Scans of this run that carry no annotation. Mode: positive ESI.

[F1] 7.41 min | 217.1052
{"msms": [[136.0486, 18], [158.0849, 9], [160.0533, 21], [172.0934, 17], [179.0000, 23], [196.7716, 25], [203.8596, 13], [217.1051, 100]]}

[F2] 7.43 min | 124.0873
{"msms": [[107.0628, 7], [124.0869, 100]]}

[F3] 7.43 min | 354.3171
{"msms": [[86.0621, 42], [98.0507, 51], [99.0618, 68], [102.0397, 55], [105.0338, 44], [113.0759, 46], [113.0927, 65], [137.1361, 50], [147.0794, 50], [149.0972, 42], [158.9936, 41], [163.1417, 45], [166.0649, 60], [172.0960, 49], [195.0241, 48], [287.1927, 41], [331.3066, 100], [332.2060, 41], [332.3011, 71], [333.2877, 43], [338.3368, 95], [349.3101, 48]]}

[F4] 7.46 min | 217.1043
{"msms": [[147.0964, 21], [158.0832, 46], [159.9830, 10], [190.0969, 26], [198.1547, 23], [199.1495, 2], [211.0934, 2], [217.1072, 100]]}

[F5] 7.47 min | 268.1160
{"msms": [[86.1046, 36], [95.0812, 22], [99.0772, 24], [100.9542, 30], [101.0583, 26], [109.1065, 30], [111.1203, 34], [113.1372, 36], [152.1474, 22], [157.1041, 22], [172.0974, 48], [186.1124, 28], [194.1423, 31], [197.0675, 33], [200.9520, 24], [211.2089, 22], [211.2321, 30], [221.2211, 24], [222.0765, 29], [231.1386, 30], [249.1504, 28], [268.1199, 100]]}

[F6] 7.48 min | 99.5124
{"msms": [[88.0060, 100], [88.0676, 20]]}

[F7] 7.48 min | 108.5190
{"msms": [[108.0629, 100], [108.0804, 70]]}

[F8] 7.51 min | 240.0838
{"msms": [[85.0983, 20], [87.0406, 22], [97.1022, 18], [100.9921, 20], [109.1008, 17], [113.1287, 20], [129.1060, 20], [158.0795, 22], [158.1199, 3], [164.0802, 18], [165.0826, 19], [172.0984, 100], [182.0882, 22], [185.0567, 18], [212.0794, 13], [222.0823, 17], [223.2096, 20], [237.0916, 18]]}

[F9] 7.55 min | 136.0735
{"msms": [[134.9610, 24], [135.0419, 34], [135.0650, 28], [135.0904, 27], [135.8332, 5], [136.0256, 27], [136.0754, 100], [136.1532, 5]]}

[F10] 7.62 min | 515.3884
{"msms": [[124.0776, 14], [133.0828, 8], [175.0902, 10], [177.1138, 10], [178.1287, 11], [188.1065, 10], [273.0912, 10], [283.1338, 10], [285.1782, 8], [303.1846, 9], [320.1820, 10], [321.6779, 11], [327.2324, 9], [402.9597, 9], [416.2539, 9], [446.0556, 12], [458.1456, 10], [459.3593, 9], [506.3134, 9], [508.3554, 9], [513.3185, 11], [515.3903, 100]]}

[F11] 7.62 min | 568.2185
{"msms": [[99.0811, 31], [115.0719, 45], [123.1249, 37], [133.0840, 33], [149.0609, 34], [164.1133, 29], [172.0944, 35], [202.1007, 47], [228.9673, 33], [250.1362, 29], [253.1482, 31], [263.9207, 33], [281.1335, 29], [307.1160, 31], [337.1042, 100], [338.1111, 51], [339.1071, 31], [345.6837, 43], [351.2358, 33], [377.3313, 37], [553.4264, 29], [558.3906, 31]]}

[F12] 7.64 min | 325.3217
{"msms": [[95.0890, 29], [96.9260, 28], [103.0768, 31], [143.1066, 28], [157.1191, 36], [167.0375, 29], [187.1779, 30], [195.1743, 29], [200.1159, 25], [213.1058, 27], [225.1149, 25], [240.0891, 26], [242.1359, 28], [247.2393, 25], [265.2500, 28], [267.2695, 40], [268.2732, 25], [285.2794, 100], [285.3200, 25], [286.2742, 32], [303.2910, 46], [325.3224, 48]]}

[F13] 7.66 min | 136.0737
{"msms": [[94.0642, 60], [119.0579, 40], [136.0755, 100]]}

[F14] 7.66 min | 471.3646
{"msms": [[111.0722, 8], [112.0360, 7], [142.9449, 8], [158.0776, 7], [167.9252, 8], [222.9486, 9], [235.7926, 7], [254.1046, 8], [305.1022, 10], [311.2554, 7], [337.1101, 9], [357.2118, 8], [369.2343, 10], [375.3452, 9], [408.7195, 8], [411.2153, 10], [429.3767, 10], [443.0921, 9], [451.4257, 7], [469.3810, 15], [469.8286, 7], [471.3659, 100]]}

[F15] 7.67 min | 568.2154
{"msms": [[148.1255, 22], [177.1589, 17], [194.1258, 21], [210.0865, 22], [254.0907, 30], [254.1152, 19], [259.1175, 18], [261.1055, 22], [267.2690, 18], [313.2087, 24], [337.1003, 100], [338.1062, 28], [339.1098, 16], [345.2257, 17], [366.1387, 17], [381.2733, 17], [395.7448, 17], [497.3837, 19], [521.0663, 18], [523.2744, 17], [553.4454, 17], [564.7797, 23]]}

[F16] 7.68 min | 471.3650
{"msms": [[85.0985, 15], [140.1538, 14], [155.0575, 13], [191.0741, 11], [221.0823, 12], [255.1102, 12], [256.1306, 10], [265.1497, 12], [268.1137, 10], [308.2706, 14], [322.2668, 12], [323.2026, 13], [337.1014, 12], [365.1274, 10], [400.1989, 12], [415.2164, 11], [416.2258, 13], [453.2440, 11], [453.3611, 11], [468.4248, 11], [469.3799, 18], [471.3688, 100]]}

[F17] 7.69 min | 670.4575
{"msms": [[133.0838, 89], [146.0927, 45], [148.1860, 47], [155.1788, 40], [166.0907, 52], [166.1317, 54], [188.1039, 49], [307.2870, 40], [333.2663, 59], [337.0919, 57], [345.7579, 54], [375.2104, 40], [525.1179, 42], [567.3767, 53], [626.3998, 41], [641.6383, 42], [643.1601, 53], [661.9358, 60], [667.4646, 42], [667.9794, 41], [668.9468, 49], [670.4569, 100]]}

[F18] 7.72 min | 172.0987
{"msms": [[102.0760, 82], [110.9758, 86], [112.0508, 88], [114.0909, 100], [153.0562, 90], [154.1280, 84]]}

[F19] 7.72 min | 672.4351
{"msms": [[133.0851, 41], [147.1133, 38], [167.9922, 43], [175.0982, 42], [230.0879, 41], [255.2245, 42], [284.1385, 45], [285.1414, 42], [285.1716, 48], [337.1040, 58], [345.2441, 40], [365.1464, 55], [396.8213, 38], [416.2216, 39], [433.3242, 38], [462.4968, 43], [549.3370, 44], [555.2850, 38], [660.6371, 48], [661.9572, 43], [670.4551, 43], [672.4276, 100]]}

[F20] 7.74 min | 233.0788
{"msms": [[87.0450, 18], [99.0773, 20], [112.0782, 16], [124.0887, 15], [135.1135, 20], [150.0652, 18], [160.9906, 16], [172.0986, 29], [176.0071, 2], [189.0923, 19], [189.1306, 15], [191.0769, 22], [193.1077, 12], [205.1080, 11], [212.1550, 2], [215.0840, 19], [217.0743, 13], [233.0806, 100]]}

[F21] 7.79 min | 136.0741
{"msms": [[135.0724, 53], [135.1181, 58], [136.0726, 100]]}

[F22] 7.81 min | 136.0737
{"msms": [[109.0802, 26], [110.0584, 7], [116.1474, 5], [117.9556, 18], [119.0624, 19], [136.0745, 100]]}

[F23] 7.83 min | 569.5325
{"msms": [[87.0779, 12], [168.1444, 10], [186.0591, 10], [207.1433, 9], [210.0579, 9], [212.0885, 10], [220.1404, 8], [269.1306, 10], [290.1523, 11], [301.2102, 10], [313.3004, 10], [337.1058, 27], [338.1062, 17], [345.2370, 10], [365.1353, 11], [392.9104, 9], [395.1441, 9], [413.2258, 9], [552.8846, 9], [553.4724, 12], [554.5127, 10], [569.5321, 100]]}

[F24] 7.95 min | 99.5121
{"msms": [[99.0551, 100], [99.5150, 43], [99.9936, 44]]}

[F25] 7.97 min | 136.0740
{"msms": [[80.0298, 40], [136.0720, 100]]}

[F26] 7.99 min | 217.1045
{"msms": [[80.9483, 14], [95.0619, 16], [101.1042, 23], [105.0339, 4], [145.0804, 21], [158.0826, 12], [172.0937, 22], [173.1019, 19], [179.9298, 20], [204.1041, 24], [217.1010, 100]]}

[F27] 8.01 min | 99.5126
{"msms": [[81.0451, 100]]}

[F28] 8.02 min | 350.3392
{"msms": [[109.1010, 32], [110.9257, 24], [141.1277, 26], [150.1384, 25], [154.1553, 25], [161.1371, 39], [172.0964, 29], [199.1694, 28], [233.0835, 35], [252.0143, 30], [263.1337, 19], [265.1338, 37], [270.1394, 20], [281.1706, 25], [288.0835, 27], [304.2522, 33], [321.3184, 27], [327.9850, 32], [333.2988, 34], [334.1128, 20], [343.2047, 25], [350.3436, 100]]}

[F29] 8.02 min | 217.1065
{"msms": [[80.9499, 19], [87.0427, 25], [107.0856, 13], [133.9307, 25], [136.0837, 18], [140.0433, 21], [147.0773, 23], [157.0744, 17], [158.0852, 11], [161.0714, 18], [161.0916, 16], [172.1069, 17], [174.9590, 11], [175.0668, 14], [188.0468, 18], [217.1067, 100]]}

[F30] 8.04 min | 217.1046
{"msms": [[115.9631, 20], [130.0906, 30], [143.1090, 9], [151.9415, 20], [158.0840, 21], [165.9985, 8], [166.9373, 7], [172.0984, 22], [174.0632, 19], [174.0999, 19], [174.1287, 7], [176.9578, 16], [193.1160, 11], [217.1042, 100]]}

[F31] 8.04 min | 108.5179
{"msms": [[98.0115, 100]]}

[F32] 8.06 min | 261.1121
{"msms": [[111.8972, 6], [151.0898, 85], [162.0948, 48], [184.9000, 100], [189.1169, 73], [201.0761, 75], [212.7490, 6], [215.1160, 43], [220.1490, 59], [244.1199, 54]]}

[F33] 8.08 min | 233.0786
{"msms": [[87.0593, 13], [107.9652, 11], [130.0848, 11], [172.0979, 88], [172.1276, 5], [172.1485, 4], [172.2241, 2], [173.0990, 9], [184.9974, 7], [190.1053, 6], [190.1382, 10], [191.0934, 7], [194.1646, 12], [204.1496, 11], [216.0970, 12], [216.1204, 8], [233.0799, 100]]}

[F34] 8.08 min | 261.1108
{"msms": [[141.0945, 14], [161.1066, 16], [163.1166, 21], [174.1419, 11], [177.0214, 13], [183.0959, 18], [184.0980, 19], [189.1006, 19], [200.0766, 17], [203.1168, 12], [215.0899, 21], [219.9810, 22], [261.1119, 100]]}

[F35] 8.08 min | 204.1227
{"msms": [[95.0696, 58], [101.0605, 100], [102.0660, 52], [130.0853, 70], [181.9758, 42], [183.1040, 23], [184.9866, 37]]}

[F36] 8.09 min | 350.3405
{"msms": [[114.0952, 29], [124.0865, 31], [141.0308, 20], [175.0562, 21], [181.1587, 29], [184.0657, 19], [189.1634, 24], [196.1338, 24], [205.1194, 29], [207.1318, 24], [247.1113, 24], [302.2854, 24], [303.0533, 25], [303.3476, 20], [304.9008, 23], [308.3335, 23], [309.2978, 22], [312.1681, 24], [333.3055, 23], [334.3125, 22], [348.1540, 25], [350.3401, 100]]}

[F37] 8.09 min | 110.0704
{"msms": [[88.0061, 22], [110.0738, 100]]}

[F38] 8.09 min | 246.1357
{"msms": [[124.0849, 99], [135.0881, 49], [172.0989, 69], [186.1137, 100], [186.1431, 66], [187.1154, 50], [189.1087, 38], [204.1183, 55], [206.1258, 52], [221.1473, 70], [237.1807, 5], [246.1318, 52]]}

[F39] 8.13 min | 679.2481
{"msms": [[161.0989, 30], [163.0631, 30], [261.1696, 26], [273.1306, 29], [313.3070, 38], [337.1048, 100], [337.1938, 27], [338.1076, 33], [365.1337, 53], [366.1330, 25], [366.1588, 29], [393.2213, 26], [416.3553, 28], [495.2573, 35], [496.2657, 25], [538.3438, 48], [607.3981, 29], [663.4452, 26], [675.5102, 38], [676.4925, 37], [676.5282, 46], [677.3906, 34]]}

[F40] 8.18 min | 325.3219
{"msms": [[95.0856, 59], [97.1042, 68], [127.0608, 48], [140.8985, 43], [184.0639, 50], [187.1671, 59], [212.0883, 55], [213.1000, 44], [219.0972, 50], [223.8876, 39], [229.2112, 39], [249.1720, 45], [252.1182, 40], [263.2689, 62], [267.2615, 47], [268.1202, 57], [282.2148, 38], [287.2908, 44], [303.2922, 63], [308.0821, 50], [318.1931, 48], [325.3237, 100]]}

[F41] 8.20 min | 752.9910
{"msms": [[88.1254, 12], [113.1287, 12], [127.1459, 12], [133.0827, 41], [166.0883, 13], [172.0935, 16], [177.1161, 13], [283.1740, 13], [325.2034, 13], [358.2569, 12], [404.2538, 12], [412.9383, 12], [420.2141, 13], [448.1449, 12], [470.0696, 18], [479.2389, 12], [483.7809, 13], [535.0873, 12], [750.0118, 53], [750.5107, 32], [751.0061, 40], [752.9891, 100]]}

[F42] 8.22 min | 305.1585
{"msms": [[89.0592, 19], [111.1140, 20], [138.1344, 16], [173.0154, 12], [177.1058, 15], [177.1693, 18], [182.1579, 2], [207.1487, 23], [213.0911, 22], [214.8826, 20], [222.0083, 20], [228.1106, 17], [236.9967, 10], [247.0891, 15], [247.2422, 14], [249.1322, 22], [289.1469, 27], [289.3024, 5], [302.9525, 18], [305.1559, 100]]}

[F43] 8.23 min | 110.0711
{"msms": [[87.0072, 42], [110.0708, 100]]}

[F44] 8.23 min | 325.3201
{"msms": [[109.0945, 24], [114.0929, 24], [127.1077, 20], [137.1291, 15], [150.0894, 26], [173.0729, 19], [213.1956, 22], [220.8751, 18], [222.0616, 17], [225.0879, 16], [238.2594, 20], [249.2596, 15], [253.1512, 18], [262.7624, 23], [267.2646, 20], [283.2976, 15], [285.2803, 16], [303.2879, 17], [309.0597, 21], [310.1406, 21], [323.1450, 20], [325.3222, 100]]}

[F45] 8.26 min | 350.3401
{"msms": [[80.9465, 17], [99.0732, 19], [109.1028, 24], [111.1161, 15], [135.0509, 23], [151.1459, 21], [164.0776, 24], [177.1640, 15], [191.0712, 23], [197.1037, 18], [212.2358, 25], [218.1151, 20], [240.0858, 17], [249.1121, 18], [267.1149, 23], [268.1036, 18], [293.0580, 15], [304.0020, 22], [308.3401, 26], [309.2974, 20], [334.1594, 18], [350.3407, 100]]}

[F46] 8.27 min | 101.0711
{"msms": [[91.5056, 36], [92.6388, 3], [101.0703, 100]]}

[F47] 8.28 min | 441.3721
{"msms": [[83.0512, 34], [107.0875, 27], [107.9657, 32], [132.9841, 22], [161.0938, 21], [163.1519, 28], [172.1039, 33], [191.0245, 23], [211.0413, 29], [231.0961, 25], [255.1989, 21], [267.1247, 28], [301.2110, 32], [314.2437, 23], [359.1756, 24], [380.3922, 23], [397.3598, 34], [399.2485, 26], [404.3416, 25], [422.3564, 36], [439.2498, 26], [441.3669, 100]]}

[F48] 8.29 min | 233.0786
{"msms": [[87.0444, 21], [88.0489, 21], [119.0969, 26], [130.0860, 16], [172.0972, 47], [172.9579, 2], [173.0793, 25], [173.1071, 17], [174.0631, 7], [175.0744, 21], [190.0941, 16], [196.0055, 18], [207.1230, 13], [215.0955, 24], [216.0822, 24], [223.8934, 19], [233.0787, 100]]}

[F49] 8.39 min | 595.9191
{"msms": [[75.0548, 36], [107.1061, 38], [133.0887, 78], [144.0772, 80], [172.1302, 35], [177.1132, 44], [186.1122, 38], [205.0198, 34], [210.1155, 40], [229.1361, 44], [254.0920, 38], [254.1427, 49], [341.1891, 37], [365.1312, 100], [366.1407, 42], [402.8053, 49], [453.2823, 37], [465.2676, 38], [588.3991, 53], [592.2604, 60], [593.4222, 56], [595.9195, 83]]}

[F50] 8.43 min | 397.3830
{"msms": [[95.0870, 26], [97.1021, 26], [105.0705, 22], [107.0854, 28], [109.1001, 25], [111.1182, 27], [135.1181, 28], [141.1676, 32], [147.1147, 23], [161.1328, 45], [172.1024, 29], [175.1486, 32], [196.8443, 26], [197.0703, 30], [200.9943, 24], [203.1822, 22], [220.1106, 33], [275.2715, 28], [282.1177, 22], [329.7512, 27], [366.1575, 25], [397.3868, 100]]}

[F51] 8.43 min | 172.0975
{"msms": [[105.0685, 57], [111.0512, 78], [111.0658, 31], [112.0781, 59], [114.0781, 57], [126.0877, 42], [162.0365, 7], [172.0994, 100]]}

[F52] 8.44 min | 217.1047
{"msms": [[80.9466, 13], [88.0695, 28], [90.9795, 25], [151.9953, 6], [153.1299, 21], [156.9920, 8], [158.0075, 15], [158.0832, 33], [159.0639, 20], [177.0715, 14], [201.1183, 16], [217.1034, 100]]}

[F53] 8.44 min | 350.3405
{"msms": [[85.1039, 21], [89.0574, 23], [109.0988, 12], [128.1049, 20], [151.0995, 18], [154.0613, 19], [182.1876, 18], [186.0643, 23], [187.1262, 24], [227.1898, 16], [234.0920, 28], [239.1319, 13], [265.1625, 15], [307.1544, 19], [308.3367, 49], [309.1927, 19], [311.2692, 16], [321.3138, 16], [324.0214, 17], [329.9064, 18], [333.2836, 15], [350.3428, 100]]}

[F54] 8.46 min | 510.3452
{"msms": [[127.0988, 28], [137.1455, 27], [177.1191, 26], [186.7755, 24], [210.1124, 31], [211.1453, 30], [232.1310, 27], [239.2487, 32], [259.1205, 30], [268.1122, 28], [277.1077, 26], [315.1573, 26], [353.7442, 25], [378.2239, 26], [463.2494, 25], [482.2822, 35], [499.3524, 49], [506.4744, 37], [507.5265, 32], [508.3732, 28], [508.3875, 27], [510.3430, 100]]}

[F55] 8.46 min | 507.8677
{"msms": [[89.0611, 55], [109.1195, 60], [114.1057, 45], [133.0863, 56], [146.1118, 90], [221.1353, 45], [233.1287, 63], [254.1456, 43], [262.1183, 47], [298.6768, 70], [303.1396, 46], [341.3393, 54], [351.1911, 51], [365.1285, 68], [373.2161, 61], [402.7961, 53], [467.3493, 100], [469.3900, 61], [497.8802, 59], [499.3441, 90], [499.8562, 46], [506.3313, 46]]}

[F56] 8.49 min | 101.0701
{"msms": [[78.5621, 42], [101.0676, 100]]}

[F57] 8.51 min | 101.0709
{"msms": [[82.9372, 42], [93.4002, 32], [101.0722, 100]]}

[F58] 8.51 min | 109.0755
{"msms": [[98.5121, 32], [109.0763, 100]]}

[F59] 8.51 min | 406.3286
{"msms": [[97.0984, 54], [107.0876, 53], [111.1142, 60], [133.0829, 58], [153.0366, 49], [164.1059, 47], [177.1643, 53], [183.1255, 50], [194.1896, 49], [217.0802, 58], [241.1317, 51], [243.1736, 60], [250.1711, 59], [257.0384, 47], [265.1369, 49], [349.2449, 53], [360.3238, 57], [362.3256, 60], [380.9126, 50], [387.2794, 54], [389.3284, 48], [406.3280, 100]]}

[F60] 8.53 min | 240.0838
{"msms": [[87.0463, 15], [88.0472, 22], [95.0851, 20], [124.1198, 16], [133.0554, 2], [141.9839, 14], [158.0852, 20], [163.0735, 14], [167.1353, 20], [172.1008, 77], [172.1328, 5], [173.0967, 20], [181.1320, 24], [184.1979, 11], [186.2245, 12], [199.1048, 4], [200.1132, 11], [202.8988, 16], [221.1119, 16], [223.1236, 18], [240.0840, 100]]}

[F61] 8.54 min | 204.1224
{"msms": [[87.0463, 71], [130.0833, 71], [135.0003, 49], [176.1153, 58], [177.1061, 100], [180.9206, 61], [188.0931, 70], [202.1264, 52], [204.1246, 99]]}

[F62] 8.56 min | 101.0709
{"msms": [[100.0732, 33], [100.5083, 51], [101.0721, 100]]}

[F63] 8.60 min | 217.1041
{"msms": [[101.0621, 17], [107.0752, 31], [127.1100, 25], [135.9258, 17], [136.0858, 22], [157.0792, 30], [158.0800, 32], [162.0644, 17], [172.0805, 27], [175.1166, 40], [177.1086, 28], [181.1264, 12], [217.1052, 100]]}

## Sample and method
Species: Homo sapiens
Mass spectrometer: maXis (Bruker Daltonics maXis series)
Study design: Human stool samples were profiled to compare high and low biomass swab and extraction approaches by LC-MS/MS. Runs include a dilution series of a stool sample and plate-based swab extractions.
Preparation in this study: Stool swab extraction in 96-well plates; C18 reversed-phase LC-MS/MS, positive mode, maXis QTOF.
Run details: material: human stool
Dataset: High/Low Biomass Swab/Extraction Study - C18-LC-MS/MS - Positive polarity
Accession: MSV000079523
